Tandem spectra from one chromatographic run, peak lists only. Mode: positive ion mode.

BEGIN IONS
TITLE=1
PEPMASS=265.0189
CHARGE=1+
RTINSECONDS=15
122.0711 999
144.0475 250
218.9835 249
158.9963 217
98.9752 181
144.9806 114
104.1068 89
177.0068 84
162.9912 76
219.9845 73
116.9857 64
123.0747 64
200.9726 51
205.0016 38
81.0448 34
END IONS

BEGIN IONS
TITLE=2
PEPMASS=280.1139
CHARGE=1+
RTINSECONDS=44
136.0755 999
116.0705 947
70.0654 239
84.0808 172
120.0807 170
162.0409 118
72.0810 114
234.1122 107
137.0791 80
204.0436 76
119.0492 71
117.0741 58
86.0963 57
91.0541 53
262.1042 48
280.1122 45
114.0547 43
262.1545 39
END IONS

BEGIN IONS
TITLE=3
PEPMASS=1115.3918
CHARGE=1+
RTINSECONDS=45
204.0864 999
138.0549 594
222.0970 363
126.0547 295
168.0656 291
186.0758 243
245.0649 122
438.1614 84
144.0656 74
205.0902 37
85.0283 30
END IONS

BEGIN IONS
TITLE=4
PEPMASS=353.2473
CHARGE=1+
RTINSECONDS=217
353.2430 999
335.2366 314
317.2263 110
211.1479 106
157.1009 106
159.1170 101
95.0855 99
271.1683 96
197.1321 93
336.2404 93
225.1641 80
227.1427 79
253.1580 76
107.0854 72
101.0598 71
253.1930 71
81.0699 70
143.0854 69
END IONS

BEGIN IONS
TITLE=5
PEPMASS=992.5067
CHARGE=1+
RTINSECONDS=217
371.2579 999
424.3054 634
353.2471 494
372.2616 378
425.3098 248
354.2518 172
335.2356 132
389.2675 96
406.2948 62
86.0964 43
END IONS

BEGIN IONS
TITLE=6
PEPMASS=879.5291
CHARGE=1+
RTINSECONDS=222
355.2631 999
373.2735 508
356.2665 227
374.2769 104
213.1637 70
337.2519 46
241.1951 42
159.1169 40
145.1012 37
245.1532 36
319.2416 36
107.0854 33
227.1787 33
199.1477 33
119.0855 30
END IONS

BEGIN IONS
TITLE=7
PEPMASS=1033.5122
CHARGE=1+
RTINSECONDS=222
413.2659 999
355.2630 634
373.2733 499
527.1989 348
414.2696 268
356.2668 195
374.2755 163
429.2314 106
142.9383 95
528.2005 87
447.2449 74
411.2196 71
431.2767 52
509.1889 47
337.2520 45
408.3100 41
213.1637 40
429.2940 35
END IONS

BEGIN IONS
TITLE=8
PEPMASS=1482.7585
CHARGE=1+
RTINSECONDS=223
355.2630 999
373.2735 830
356.2665 160
374.2768 132
408.3111 128
337.2507 56
391.2813 37
313.2157 32
END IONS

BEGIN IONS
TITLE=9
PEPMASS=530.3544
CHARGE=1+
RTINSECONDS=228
156.0769 999
530.3529 937
110.0714 673
512.3535 200
236.1493 152
494.3383 82
95.0854 82
86.0964 49
513.3517 41
175.1483 41
495.3418 38
107.0855 37
157.0811 36
123.1168 35
121.1014 35
109.1013 31
159.1168 31
187.1475 31
END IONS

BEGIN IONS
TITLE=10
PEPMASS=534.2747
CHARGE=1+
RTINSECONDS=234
465.2522 999
447.2419 972
142.9385 276
466.2554 255
448.2450 252
429.2308 243
144.1019 164
411.2197 159
511.2606 115
493.2464 85
417.2360 66
84.0807 62
236.1492 59
430.2319 50
109.1010 33
81.0699 32
145.1334 31
END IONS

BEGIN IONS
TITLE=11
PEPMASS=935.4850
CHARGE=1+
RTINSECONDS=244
527.1985 999
411.2203 556
429.2318 529
447.2401 425
528.2012 246
431.2760 218
393.2103 200
509.1874 187
430.2338 138
86.0966 56
373.2717 53
70.0652 50
412.2257 49
432.2776 48
72.0810 42
545.2050 41
249.1232 38
799.2729 38
END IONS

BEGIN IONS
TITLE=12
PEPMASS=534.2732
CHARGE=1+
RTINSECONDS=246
465.2521 999
144.1019 854
142.9385 517
447.2414 370
466.2561 268
429.2315 164
493.2452 142
84.0808 132
448.2468 116
511.2545 79
483.2598 53
494.2506 48
109.1009 47
411.2216 45
95.0854 43
417.2386 43
512.2581 42
END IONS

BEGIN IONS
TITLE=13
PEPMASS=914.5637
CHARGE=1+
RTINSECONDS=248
355.2634 999
373.2739 896
356.2665 369
374.2763 304
408.3114 113
337.2513 63
409.3130 60
391.2852 50
213.1637 50
245.1532 43
END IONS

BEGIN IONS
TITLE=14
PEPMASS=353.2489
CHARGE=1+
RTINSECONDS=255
335.2370 999
211.1482 364
157.1011 323
95.0855 301
159.1168 268
145.1010 252
336.2406 242
81.0701 231
119.0854 207
133.1013 197
197.1322 195
93.0699 193
317.2220 193
107.0859 190
225.1635 181
109.1012 168
121.1013 164
125.0962 161
END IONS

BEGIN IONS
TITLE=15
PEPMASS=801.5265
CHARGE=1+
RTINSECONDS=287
411.2506 999
413.2657 749
412.2540 451
414.2693 162
END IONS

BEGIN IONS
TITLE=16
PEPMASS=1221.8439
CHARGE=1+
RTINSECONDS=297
437.2634 999
438.2669 217
435.2478 183
436.2514 83
END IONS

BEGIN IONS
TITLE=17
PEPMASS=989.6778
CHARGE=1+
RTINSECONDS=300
599.3913 999
413.2661 842
600.3950 351
414.2694 147
END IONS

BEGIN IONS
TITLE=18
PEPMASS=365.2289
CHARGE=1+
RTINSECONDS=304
365.2293 999
109.1008 25
81.0699 23
57.0704 23
348.2548 23
123.0433 21
199.1690 19
90.9762 19
135.1160 17
147.1177 14
111.9135 13
93.0695 13
69.0701 13
70.0654 12
272.8192 12
105.9853 12
105.0693 12
69.0338 11
END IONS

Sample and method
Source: Mus musculus
Mass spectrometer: Q Exactive
Preparation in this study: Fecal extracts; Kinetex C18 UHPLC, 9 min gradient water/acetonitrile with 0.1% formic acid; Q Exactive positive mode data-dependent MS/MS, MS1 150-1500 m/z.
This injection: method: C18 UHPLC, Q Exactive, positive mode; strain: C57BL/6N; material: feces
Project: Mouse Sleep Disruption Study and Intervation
